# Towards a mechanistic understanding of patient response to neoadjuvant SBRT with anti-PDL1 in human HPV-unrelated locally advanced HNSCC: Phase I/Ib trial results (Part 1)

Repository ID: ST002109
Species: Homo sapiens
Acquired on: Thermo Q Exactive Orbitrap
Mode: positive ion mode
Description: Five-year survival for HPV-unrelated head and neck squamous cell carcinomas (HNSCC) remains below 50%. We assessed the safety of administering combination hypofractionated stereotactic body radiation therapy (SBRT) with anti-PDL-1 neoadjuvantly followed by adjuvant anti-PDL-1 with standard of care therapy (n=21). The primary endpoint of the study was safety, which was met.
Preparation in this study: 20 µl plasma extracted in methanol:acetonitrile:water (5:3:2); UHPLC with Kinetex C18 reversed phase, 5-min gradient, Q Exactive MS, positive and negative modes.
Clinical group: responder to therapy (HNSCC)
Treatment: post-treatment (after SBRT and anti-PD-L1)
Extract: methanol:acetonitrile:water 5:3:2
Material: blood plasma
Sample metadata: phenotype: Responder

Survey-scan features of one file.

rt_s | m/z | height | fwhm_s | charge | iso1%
40 | 189.123 | 2.3e5 | 1 | - | -
40 | 156.138 | 1.9e5 | 1 | - | -
40 | 89.507 | 1.6e5 | 2 | - | -
40 | 157.097 | 1.6e5 | 2 | - | -
40 | 200.128 | 1.6e5 | 2 | - | -
40 | 173.042 | 1.5e5 | 1 | - | -
40 | 349.110 | 1.3e5 | 1 | - | -
40 | 278.962 | 1.2e5 | 2 | - | -
40 | 142.049 | 9.2e4 | 5 | - | -
40 | 154.990 | 3.3e5 | 3 | - | -
40 | 209.092 | 3.2e5 | 2 | - | -
40 | 133.061 | 3.1e5 | 4 | - | -
40 | 188.035 | 3.0e5 | 2 | - | -
40 | 174.014 | 3.0e5 | 2 | - | -
40 | 265.023 | 2.7e5 | 3 | - | -
40 | 298.052 | 2.7e5 | 3 | - | -
40 | 175.048 | 2.6e5 | 1 | - | -
40 | 227.079 | 2.6e5 | 2 | - | -
40 | 263.014 | 2.4e5 | 5 | - | -
40 | 157.084 | 2.3e5 | 2 | - | -
40 | 141.959 | 1.9e5 | 2 | - | -
40 | 112.040 | 1.6e5 | 2 | - | -
40 | 210.017 | 1.6e5 | 1 | - | -
40 | 111.021 | 1.5e5 | 3 | - | -
40 | 113.035 | 1.4e5 | 4 | - | -
40 | 103.051 | 1.4e5 | 68 | - | -
40 | 130.492 | 1.2e5 | 2 | - | -
40 | 127.980 | 1.2e5 | 1 | - | -
40 | 215.128 | 1.2e5 | 1 | - | -
40 | 144.066 | 3.0e5 | 72 | - | -
40 | 234.024 | 3.0e5 | 2 | - | -
40 | 154.084 | 2.4e5 | 2 | - | -
40 | 380.970 | 2.3e5 | 2 | - | -
40 | 114.055 | 2.2e5 | 59 | - | -
40 | 249.061 | 2.1e5 | 1 | - | -
40 | 314.779 | 1.9e5 | 3 | - | -
40 | 99.043 | 1.8e5 | 3 | - | -
40 | 239.149 | 1.6e5 | 3 | - | -
40 | 178.134 | 1.6e5 | 2 | - | -
40 | 310.999 | 1.5e5 | 2 | - | -
40 | 171.076 | 1.3e5 | 6 | - | -
40 | 219.048 | 1.2e5 | 3 | - | -
40 | 168.066 | 1.1e5 | 3 | - | -
40 | 231.084 | 7.9e4 | 2 | - | -
40 | 258.818 | 3.3e5 | 3 | - | -
40 | 745.872 | 2.8e5 | 1 | - | -
40 | 727.835 | 2.7e5 | 2 | - | -
40 | 224.886 | 2.7e5 | 2 | - | -
40 | 280.847 | 2.7e5 | 2 | - | -
40 | 745.843 | 2.2e5 | 2 | - | -
40 | 258.865 | 2.1e5 | 2 | - | -
40 | 172.956 | 2.0e5 | 7 | - | -
40 | 731.855 | 2.0e5 | 2 | - | -
40 | 760.845 | 1.2e5 | 2 | - | -
40 | 240.814 | 8.1e4 | 3 | - | -
41 | 110.020 | 3.3e5 | 5 | - | -
41 | 126.022 | 2.8e5 | 4 | - | -
41 | 200.907 | 2.1e5 | 2 | - | -
41 | 124.938 | 2.1e5 | 3 | - | -
41 | 163.060 | 1.8e5 | 12 | - | -
41 | 88.040 | 1.6e5 | 4 | - | -
41 | 282.844 | 1.5e5 | 2 | - | -
41 | 242.812 | 1.3e5 | 2 | - | -
41 | 284.889 | 1.3e5 | 2 | - | -
41 | 154.049 | 1.1e5 | 5 | - | -
41 | 121.975 | 1.0e5 | 4 | - | -
41 | 100.040 | 9.6e4 | 9 | - | -
41 | 193.907 | 8.6e4 | 1 | - | -
41 | 508.188 | 8.3e4 | 2 | - | -
41 | 146.081 | 2.6e5 | 71 | - | -
41 | 183.975 | 2.5e5 | 3 | - | -
41 | 646.803 | 2.3e5 | 2 | - | -
41 | 86.061 | 2.3e5 | 11 | - | -
41 | 673.850 | 2.0e5 | 2 | - | -
41 | 180.087 | 1.8e5 | 4 | - | -
41 | 129.046 | 1.7e5 | 11 | - | -
41 | 360.967 | 1.6e5 | 2 | - | -
41 | 97.077 | 1.6e5 | 8 | - | -
41 | 111.056 | 1.5e5 | 68 | - | -
41 | 84.058 | 1.5e5 | 7 | - | -
41 | 90.092 | 1.4e5 | 11 | - | -
41 | 687.866 | 1.4e5 | 2 | - | -
41 | 134.039 | 1.3e5 | 4 | - | -
41 | 81.018 | 1.2e5 | 9 | - | -
41 | 582.207 | 1.1e5 | 3 | 1 | 50
41 | 112.076 | 1.1e5 | 68 | - | -
41 | 184.854 | 1.1e5 | 1 | - | -
41 | 140.071 | 1.1e5 | 19 | - | -
41 | 158.922 | 9.6e4 | 3 | - | -
41 | 320.865 | 9.4e4 | 2 | - | -
41 | 268.836 | 9.3e4 | 1 | - | -
41 | 188.951 | 8.4e4 | 2 | - | -
41 | 99.081 | 7.9e4 | 6 | - | -
41 | 198.011 | 7.9e4 | 5 | - | -
41 | 173.916 | 7.9e4 | 2 | - | -
41 | 240.180 | 7.2e4 | 2 | - | -
42 | 152.071 | 1.2e5 | 56 | - | -
42 | 181.026 | 1.2e5 | 7 | - | -
42 | 244.856 | 9.2e4 | 2 | - | -
42 | 108.045 | 8.9e4 | 64 | - | -
